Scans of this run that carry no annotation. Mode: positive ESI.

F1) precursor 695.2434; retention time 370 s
195.1707 11
233.1473 11
259.0883 22
269.1821 12
337.1050 284
338.1057 62
339.1175 12
341.1900 23
365.1385 15
375.1937 11
379.1140 13
379.1521 12
381.1288 999
381.1923 15
382.1321 186
383.1403 37
518.2133 15
625.2239 12
692.4001 11
693.3176 11

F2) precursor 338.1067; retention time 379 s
81.0314 330
93.0695 382
105.0343 691
106.0385 582
117.0170 500
127.0382 495
143.0222 456
145.1027 682
149.0568 291
149.0777 400
150.0652 530
151.0658 413
160.9944 352
166.9198 339
172.9434 300
173.1383 313
200.0431 334
215.0252 999
225.0558 317
241.1079 374
279.0309 400
327.8434 430

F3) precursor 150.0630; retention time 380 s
77.0403 283
77.0691 24
78.0396 30
95.0499 52
105.0335 999
106.0371 103
117.0710 29
134.1331 32

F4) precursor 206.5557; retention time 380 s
77.0417 68
105.0329 999
107.0369 49
115.0544 48
119.0891 50
122.0955 45
139.0054 42
147.9876 48
149.0648 36
160.9899 254
164.9830 36
165.1166 43
169.9844 41
175.0234 39
179.0000 188
180.0050 42
183.9988 89
191.0626 39
197.0114 342
199.0415 45
202.0147 123
203.0064 37

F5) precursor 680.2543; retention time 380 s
243.0954 16
337.1033 437
338.1057 90
339.1059 26
349.1501 14
363.1978 13
365.1341 999
365.2279 15
366.1374 205
367.1420 30

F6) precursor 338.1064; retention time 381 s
99.0072 279
105.0338 570
106.0362 204
124.1105 162
139.0394 160
148.0463 165
149.0586 398
151.0634 310
160.9956 179
165.9752 138
176.9598 150
182.9901 150
194.9594 150
203.0179 184
210.9979 439
216.0259 221
219.0189 371
250.0613 160
251.1016 281
310.1378 155
338.1101 999

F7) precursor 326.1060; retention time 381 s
77.0383 14
105.0338 616
106.0376 57
149.0593 999
150.0625 100
151.0651 24
181.0335 17
189.0393 14
199.0438 181
200.0474 29
201.0441 24
207.0486 37
225.0591 106
226.0612 17
227.0675 14
251.0757 23
269.0856 29
285.0614 30
303.0707 103
304.0718 21
305.0701 19
311.0729 40

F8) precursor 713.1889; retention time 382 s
149.0575 69
179.0023 20
215.0268 28
285.0662 68
337.0991 63
338.1031 18
357.2464 34
361.2318 21
371.0775 57
373.2287 29
389.0920 60
390.0892 38
399.0735 999
400.0777 262
401.0811 55
402.0450 22
411.0570 47
417.0844 880
418.0872 108
419.0947 29
420.0631 49
469.0489 19

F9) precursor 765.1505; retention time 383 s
149.0593 31
337.1013 37
371.0772 34
373.2252 38
374.0637 12
389.0844 21
390.0917 19
451.0351 264
452.0377 54
453.0371 25
453.1812 10
469.0450 999
470.0496 189
471.0449 73
472.2034 13
669.3298 30

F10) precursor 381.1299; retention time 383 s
105.0327 254
106.0391 57
108.0419 32
121.0318 33
125.0955 33
149.0592 297
151.0671 50
153.0695 27
155.0417 26
175.1093 29
199.0448 212
200.0479 25
207.0485 46
235.0480 35
262.9994 32
342.1175 29
355.0973 35
363.2021 25
381.1270 999

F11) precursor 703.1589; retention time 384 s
133.0840 13
149.0619 60
150.0647 14
215.0201 33
249.0420 15
285.0623 18
337.1040 62
371.0763 29
383.0959 15
385.0997 20
389.0448 231
390.0529 28
390.3141 13
391.0442 76
392.0464 22
395.0599 15
407.0556 999
408.0586 181
409.0516 302
410.0583 46
425.0688 20
426.0668 17

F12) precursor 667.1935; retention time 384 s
105.0319 44
136.1211 28
149.0620 86
334.0974 32
337.1071 183
338.1068 30
351.1171 242
351.1747 36
352.1176 42
353.0767 999
354.0806 155
355.0800 100
355.2085 28
355.2856 36
356.2207 41
369.1942 54
373.2264 311
374.2270 39
391.2380 201
392.2358 38
459.1313 28
665.4445 94

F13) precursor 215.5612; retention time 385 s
77.0429 88
105.0333 999
105.0674 53
111.0780 68
117.0017 37
132.9766 50
143.9388 52
147.9815 45
160.9901 268
163.0283 64
164.9869 36
165.9914 108
167.9930 47
178.9983 328
184.0038 121
184.0899 40
192.9796 41
197.0128 804
198.0151 61
202.0118 300
209.1362 53
212.9906 49

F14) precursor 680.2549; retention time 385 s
334.0948 15
337.1034 386
338.1076 96
365.1350 999
365.2209 18
366.1382 221
366.2611 12
367.1470 27
368.1451 11
677.4417 14

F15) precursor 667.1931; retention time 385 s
149.0593 71
269.1300 24
337.1026 999
338.1066 124
351.0826 28
351.1191 136
351.1828 27
352.1179 29
353.0773 679
354.0798 101
355.0717 47
355.1848 34
355.2138 33
355.3054 24
356.2133 26
369.1964 64
371.2100 38
373.2251 152
374.2267 53
391.2370 93
665.3071 30
665.4431 225

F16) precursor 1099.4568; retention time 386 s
315.2104 44
337.1045 304
338.1057 56
342.8299 43
374.2423 42
473.0187 95
474.0271 53
475.0703 54
491.0259 427
493.0279 48
518.9077 43
563.0380 52
710.6244 60
785.1920 45
787.1489 83
788.1337 80
794.4501 46
932.1356 66
1019.4634 45
1096.5360 51
1097.4423 59
1099.4620 999

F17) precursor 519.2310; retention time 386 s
104.1068 48
105.0726 54
149.0589 222
184.0722 523
185.0695 67
202.1008 50
245.1031 50
269.1291 47
282.0864 48
285.0614 53
295.0481 46
297.0537 51
334.0944 999
335.0841 59
337.1005 159
342.3102 48
353.1642 103
359.0717 77
363.1114 88
371.0823 85
389.0952 46
517.3740 100

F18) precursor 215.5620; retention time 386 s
84.9594 43
93.0020 40
95.0517 42
105.0332 999
106.0278 67
106.0537 46
109.0613 44
121.1044 49
132.9697 40
139.0091 36
147.9828 129
160.9885 163
161.9907 85
165.9958 117
178.9999 427
184.0006 45
185.0183 38
192.9760 42
197.0119 819
199.0479 100
202.0145 263
213.1108 33

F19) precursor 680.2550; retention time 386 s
149.0556 12
243.0951 11
334.0940 11
337.1033 470
338.1051 75
339.1108 19
363.1189 19
365.1339 999
366.1382 237
367.1394 19
383.0940 11

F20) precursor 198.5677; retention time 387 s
77.0405 101
101.0203 123
105.0345 999
119.0313 224
120.0504 95
121.0328 97
134.9968 91
145.0237 105
146.0141 86
158.0819 74
163.0065 105
163.0238 209
164.0241 253
165.0164 84
173.0214 171
174.0414 142
181.0006 111
181.0325 741
183.0491 91
197.0085 249

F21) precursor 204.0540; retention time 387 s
77.0562 145
84.9599 138
105.0348 999
132.9750 110
147.9816 102
160.9906 623
165.9904 78
178.9426 90
179.0014 249
179.9745 69
181.0359 92
197.0111 665
197.2523 107
200.9873 99
202.0109 237

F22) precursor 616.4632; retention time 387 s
89.0627 124
133.0861 455
171.0999 114
177.1089 228
185.1051 88
193.1524 100
219.1624 84
229.2155 82
248.0862 100
259.1069 80
264.2634 106
288.0946 86
299.1504 113
305.2016 137
337.0567 90
337.1021 999
339.1142 146
344.0773 80
405.0623 81
417.0955 135
460.1350 85
599.4305 118

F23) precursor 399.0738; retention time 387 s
105.0363 324
105.0654 124
107.0935 157
131.0861 115
133.0950 115
149.0589 928
152.0853 108
161.9891 162
165.9972 115
179.0027 124
182.1279 108
196.0750 145
197.0109 490
202.0300 166
215.0210 999
216.0244 174
267.0408 165
285.0597 148
288.2248 118
314.0756 154
323.2205 113
389.0861 121

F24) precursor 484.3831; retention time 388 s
105.0334 506
133.0855 27
149.0596 999
150.0618 113
199.0427 27
207.0506 34
225.0595 83
251.0741 36
303.0704 31
311.0746 49
326.1071 168
327.1062 64
329.0850 101
330.0921 52
331.0868 27
355.1023 185
356.1019 87
357.0977 38
459.1271 368
460.1292 147
461.1280 87
462.1255 31

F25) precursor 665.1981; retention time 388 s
245.2088 20
334.0933 61
337.1027 999
338.1078 157
339.1195 19
349.1956 51
349.2717 20
351.0761 36
351.2124 42
352.0871 26
352.1172 25
353.0777 704
354.0818 90
355.0769 30
369.1930 19
371.2190 29
373.2295 19
383.0917 31
391.2354 25
661.5030 25
662.4955 23
663.2825 20

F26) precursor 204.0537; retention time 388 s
93.0029 141
95.0477 71
105.0341 999
105.0715 86
131.9628 102
132.9750 68
160.9913 555
165.0421 68
176.9973 107
179.0011 304
179.0300 78
182.9652 85
184.0029 194
186.0079 92
197.0101 911
199.0650 69
202.0160 308

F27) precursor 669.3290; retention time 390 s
211.0671 19
247.0777 22
337.1098 84
337.2050 22
338.1041 98
353.0773 220
353.1990 54
354.0796 81
355.2123 210
355.2821 23
357.1922 33
357.2396 28
371.2105 66
373.2244 999
374.2268 167
389.2141 25
391.2345 496
392.2337 72
399.0767 21
666.4463 31
667.4508 24
669.3240 148

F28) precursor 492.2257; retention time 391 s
96.0894 39
105.0351 141
119.0821 62
147.1132 41
149.0606 286
157.1016 46
187.1457 57
197.0068 37
239.1226 46
261.1033 50
273.0812 38
275.0887 39
326.1604 41
334.0959 999
335.0995 125
338.1488 56
339.2664 43
371.0774 96
372.0810 46
475.1033 134
489.3373 879
490.3433 654

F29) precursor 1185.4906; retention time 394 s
157.0672 40
261.1171 43
293.0771 41
329.2112 40
337.1025 183
355.1056 49
365.1356 40
391.0962 48
400.2109 44
445.0544 56
467.3921 43
563.0468 39
627.2481 48
745.3472 72
755.1483 40
775.0099 40
807.3936 69
863.3011 42
996.7524 50
1127.4795 42
1181.5627 68
1185.4977 999

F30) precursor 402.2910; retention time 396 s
93.0723 214
105.0311 150
119.0849 183
145.1022 174
163.1396 188
174.0299 179
177.0224 166
189.1284 157
204.0957 171
217.1736 190
268.0392 188
271.0476 178
276.1198 157
292.0455 200
295.0193 216
314.2364 160
323.9818 157
324.1875 162
345.1389 321
347.1483 183
367.1828 164
402.2918 999

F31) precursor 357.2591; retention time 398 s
86.9907 74
93.0706 86
95.0813 138
105.0338 999
107.0858 77
159.1181 74
162.1261 82
163.0764 732
163.8684 72
187.0077 144
199.0606 64
203.0496 98
204.9850 87
205.0209 71
238.0309 76
247.0292 75
259.0262 84
296.2458 73
297.2069 76
298.3137 68
339.1957 76
357.2600 448

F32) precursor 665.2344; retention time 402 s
337.1031 697
338.1057 110
339.1096 14
345.1793 17
351.1185 999
352.1225 196
353.1241 18

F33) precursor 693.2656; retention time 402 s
105.0751 14
133.0887 17
243.0963 36
277.2143 18
310.0900 20
321.2485 15
337.1087 42
345.1768 23
351.1171 656
351.1864 16
352.1228 144
353.1241 26
355.2057 15
365.1334 999
366.1378 195
367.1423 51
381.1841 24
407.2077 15
429.2646 15
491.2922 15
595.3333 18
690.2758 15

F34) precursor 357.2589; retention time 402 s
98.9783 57
105.0324 999
105.0707 76
106.0279 57
149.0572 52
157.0163 67
163.0734 765
169.0983 72
172.1206 66
173.0805 64
199.0466 70
211.0438 120
217.0222 66
217.0894 65
229.0773 58
278.1947 56
283.1942 72
285.0393 103
293.1590 69
312.1479 112
338.2193 61
357.2557 303

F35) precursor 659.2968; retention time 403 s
135.0783 23
149.0594 156
149.0953 25
163.0743 53
164.0751 26
165.0906 22
166.0815 19
177.1076 23
248.2117 26
277.2161 17
289.1160 54
315.1136 20
321.1012 19
331.1898 32
335.2451 18
337.1023 200
338.1104 22
345.1783 999
346.1823 120
347.1863 43
351.1190 73
365.1431 29

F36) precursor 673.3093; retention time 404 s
106.0442 40
136.0975 41
139.0691 45
149.0590 72
163.0761 350
164.0777 49
221.1377 53
233.1912 49
331.1870 56
337.1001 134
338.1046 51
345.1796 999
346.1797 198
347.1987 74
351.1167 122
357.1447 88
363.7126 46
365.1317 141
409.1188 65
459.3415 57
600.0119 41
654.3668 56

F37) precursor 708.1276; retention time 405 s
87.0436 135
133.0867 444
161.1195 125
166.0914 112
175.0963 106
177.1156 235
188.1037 76
191.1040 114
209.1163 186
221.1380 106
247.2047 101
283.1778 189
291.2303 147
311.2103 118
335.2573 90
337.1033 320
365.1355 999
366.1373 208
391.2397 82
397.1299 179
398.1273 104
407.2006 88

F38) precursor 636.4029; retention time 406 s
89.0609 356
117.0907 152
121.0641 174
133.0868 821
175.0965 204
177.1120 999
210.1139 221
219.1239 126
221.1369 438
247.2041 427
248.2065 157
265.1612 171
283.1794 164
291.2307 551
292.2261 134
319.2216 830
320.2271 142
337.1046 344
365.1394 136
407.2000 193
451.2279 239
495.2502 162

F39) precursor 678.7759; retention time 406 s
89.0596 41
121.0657 15
127.1478 20
133.0855 135
144.0763 16
165.0922 18
166.0914 23
175.0950 31
177.1112 78
221.1347 48
247.2043 32
265.1614 16
283.1775 30
291.2303 73
309.1867 20
337.1024 468
338.1064 79
365.1343 999
366.1375 174
367.1373 20
451.2341 22
495.2563 16

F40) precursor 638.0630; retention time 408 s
89.0604 169
133.0865 999
165.0884 175
168.1073 119
175.0983 235
177.1117 975
188.1021 170
210.1175 180
221.1375 294
232.1262 171
247.2034 363
254.1427 125
265.1656 136
273.2181 158
283.1730 191
291.2301 659
335.2558 113
351.1182 119
407.2027 276
451.2280 368
495.2574 196
635.4352 141

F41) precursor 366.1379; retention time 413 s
91.0546 124
93.0773 98
104.9060 61
105.0333 613
106.0378 101
145.0881 73
157.0128 91
161.9975 59
163.0742 131
171.0035 97
197.0091 65
215.0239 64
220.0302 67
222.0652 60
225.9416 89
231.1303 63
237.0474 83
238.1227 80
281.0862 67
349.1621 59
366.1364 999

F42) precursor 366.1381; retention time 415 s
77.0389 269
91.0526 219
105.0339 999
105.0745 235
106.0323 230
163.0787 180
163.8165 159
182.0812 235
189.1156 240
189.1658 305
215.0186 389
248.2000 188
255.1572 172
321.1065 240
328.2271 190

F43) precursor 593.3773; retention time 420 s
89.0597 276
121.0643 251
133.0852 999
165.0916 277
166.0915 160
175.0972 125
177.1113 600
188.1022 175
209.1148 157
210.1162 133
221.1372 253
232.1290 104
247.2048 490
248.2067 174
283.1750 148
291.2302 729
292.2347 242
335.2551 106
407.2063 191
451.2296 161
495.2546 194
593.3719 167

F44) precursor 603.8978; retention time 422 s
89.0594 98
121.0658 67
127.1495 39
131.0698 60
133.0866 309
147.0786 108
175.0952 129
177.1114 265
191.1077 49
209.1150 50
221.1366 99
247.2028 217
261.1089 325
262.1120 60
291.2332 349
292.2365 82
365.1350 999
366.1379 210
570.3323 74
570.8338 112
571.3643 41
573.3414 40

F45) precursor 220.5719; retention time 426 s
105.0332 999
106.0361 49
131.0824 53
145.0140 46
146.9740 64
147.9822 44
149.0064 44
160.9907 205
163.0798 57
178.1372 54
178.9994 301
180.0042 48
182.9935 58
183.0382 43
184.0054 62
191.0678 41
197.0116 505
199.0429 80
200.0454 41
202.0133 177
215.0225 813
216.0241 137

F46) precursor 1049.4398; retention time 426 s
345.2262 13
365.1324 80
366.1546 12
371.1648 11
705.3257 34
706.3180 12
707.2924 999
707.4337 12
707.5045 12
707.5886 27
708.2917 364
708.5375 14
709.2883 102
710.2916 49
711.2725 19
712.3397 13
724.3317 12
725.3001 152
726.2993 96
727.3057 32
728.2899 12

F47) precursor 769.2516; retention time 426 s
133.0869 24
163.0731 71
265.0415 13
323.0755 20
365.1341 144
366.1374 71
367.1421 17
399.1109 103
400.1204 19
408.2510 14
410.3605 12
417.1211 17
427.1050 999
427.2481 21
428.1094 211
429.1076 46
439.6567 12
445.1149 453
446.1162 90
595.3578 13
765.4656 16
767.5076 27

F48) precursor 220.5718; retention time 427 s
77.0403 86
91.0559 33
105.0337 924
106.0360 138
117.0057 48
147.9831 93
150.9845 63
160.9912 195
163.1115 27
164.9854 36
165.9908 54
178.9989 96
184.0029 73
197.0119 269
198.0137 52
199.0395 42
202.0142 92
211.0294 31
215.0204 999
216.0238 114
217.0175 27
219.0167 36

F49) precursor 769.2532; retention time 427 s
133.0859 24
163.0751 29
247.2036 15
305.2448 15
323.0795 17
365.1345 95
366.1409 60
367.1476 16
381.0992 42
399.1128 130
400.1108 34
418.1223 15
427.1054 999
428.1078 259
429.1051 32
445.1163 345
446.1157 115
448.0931 16
708.2961 16
766.4861 16
766.5385 22
767.5191 38

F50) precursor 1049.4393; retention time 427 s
117.0879 18
192.0929 15
209.1319 13
365.1323 44
460.7029 12
703.3196 15
705.3323 43
706.3231 22
707.2073 17
707.2923 999
707.5287 13
708.2953 412
709.2952 153
709.3615 17
710.2929 52
711.2977 36
725.2967 146
725.3935 20
726.3110 54
727.3037 27
745.3213 13
816.3959 13

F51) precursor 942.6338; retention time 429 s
89.0605 229
131.0721 261
133.0853 361
163.0719 193
175.0968 110
177.1124 185
192.9994 94
237.2195 104
247.2046 132
263.1501 92
279.1637 92
281.1725 176
335.2580 304
365.1357 588
497.0938 119
596.3148 97
599.0134 144
616.2886 121
645.4017 189
667.3092 114
925.5983 212
942.6302 999

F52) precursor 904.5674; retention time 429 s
133.0857 67
141.0648 51
149.0984 43
171.1386 48
178.1204 44
207.0972 44
231.1577 68
261.2222 74
299.2095 61
365.1371 92
365.1731 51
366.1453 63
425.2164 48
501.0468 42
561.3665 44
565.2761 52
632.7731 99
633.2549 50
709.6443 44
900.5703 50
900.6110 56
904.5595 999

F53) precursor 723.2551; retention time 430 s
89.0598 47
133.0861 42
163.0739 27
165.0887 13
175.0989 16
177.1100 12
184.0735 29
261.2172 12
291.2331 18
309.1394 12
355.2133 14
365.1347 105
366.1479 19
379.1409 14
379.2481 20
381.1077 999
382.1087 234
383.1109 106
451.2346 12
617.2792 14
705.4778 12
721.4738 35

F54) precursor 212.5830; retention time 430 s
101.0270 85
105.0324 882
106.0395 100
119.0325 45
133.1040 50
145.0144 42
147.0085 47
149.0602 174
163.0219 229
163.0708 57
169.1020 42
173.0162 54
181.0340 189
182.0382 69
185.0478 63
191.1066 56
199.0455 999
200.0435 80
200.0953 36
201.0436 179
203.0526 107
205.0489 46

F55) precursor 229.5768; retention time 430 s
77.0354 38
101.0202 30
105.0339 571
105.0816 31
105.8640 32
106.0344 40
112.9914 23
147.9823 24
159.0663 31
160.9913 174
165.9904 34
179.0015 207
181.0203 32
183.0299 24
190.0453 24
197.0116 219
197.0919 52
198.0046 29
202.0182 92
215.0219 999
216.0196 31
227.0759 25

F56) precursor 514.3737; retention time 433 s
89.0606 485
105.0315 132
117.0926 124
133.0850 999
134.0897 206
163.0731 315
175.0949 160
177.1116 496
178.1185 106
183.2112 154
210.1162 102
219.1187 115
221.1387 370
283.1703 207
301.1063 174
327.2055 144
333.1918 115
362.1251 500
363.1272 130
495.3859 158
503.1326 210
504.1369 126

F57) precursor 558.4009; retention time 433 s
89.0614 283
133.0858 999
149.0595 174
163.0744 367
177.1114 830
183.2050 150
221.1375 403
222.1390 142
279.2042 136
307.2622 249
321.2788 168
327.2072 151
371.2252 163
405.3735 143
419.3864 223
433.4025 289
435.3466 163
449.3611 233
525.4669 168
539.4124 397
540.4123 175
543.4764 548

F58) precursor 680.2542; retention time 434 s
133.0865 17
177.1082 11
247.2056 27
291.2317 31
337.1032 299
337.2036 20
338.1053 63
339.1070 11
341.2647 14
355.2127 13
365.1342 999
366.1376 208
367.1402 24
661.4507 12
678.4751 11

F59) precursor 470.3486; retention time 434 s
89.0605 331
121.0642 67
125.0904 67
131.0695 81
133.0847 999
146.0949 60
169.1923 62
175.1070 83
177.1115 638
178.1117 101
204.1071 67
233.1456 89
239.1381 110
241.0647 92
265.1633 120
274.8975 69
337.1023 67
353.2142 98
362.2175 65
411.1277 130
437.1854 84
439.6768 62

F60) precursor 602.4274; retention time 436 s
89.0583 47
117.0900 51
133.0863 379
175.0941 67
177.1119 220
183.2112 51
199.1186 40
221.1365 57
261.1051 103
262.1157 58
265.1665 53
283.1741 74
301.2767 50
315.2917 66
333.1915 43
365.1355 999
366.1389 182
367.3335 88
385.3406 93
583.4273 46
593.9240 49
600.4695 74

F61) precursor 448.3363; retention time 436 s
89.0641 180
111.0703 150
133.0853 999
149.0602 274
163.0693 147
177.1122 376
215.0218 166
239.0681 210
239.1092 215
240.1474 194
283.0907 515
283.1706 172
333.1880 320
338.2072 224
367.3343 152
375.1954 193
411.2775 180
413.3405 205
415.2437 157
419.2196 245
431.8253 180
433.1917 492

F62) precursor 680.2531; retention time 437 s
133.0843 19
177.1119 11
243.0972 11
247.2020 11
291.2298 18
337.1025 376
337.2003 16
338.1085 60
341.2639 11
365.1338 999
366.1372 226
367.1385 27
385.1799 12

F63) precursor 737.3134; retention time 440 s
133.0870 31
261.1108 48
337.1039 999
337.2016 45
338.1073 221
339.1069 36
339.1929 20
341.2848 21
363.1939 50
365.1390 40
379.1512 44
380.1455 20
381.1266 89
381.2106 22
385.1821 27
397.2693 21
417.2117 30
423.1967 915
424.1998 255
425.2084 37
451.2035 40
735.4323 29

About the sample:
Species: Homo sapiens
Acquired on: maXis
Study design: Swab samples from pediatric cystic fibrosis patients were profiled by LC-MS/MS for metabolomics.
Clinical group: pediatric cystic fibrosis
Method: maXis LC-MS/MS
Study: Pediatric CF samples
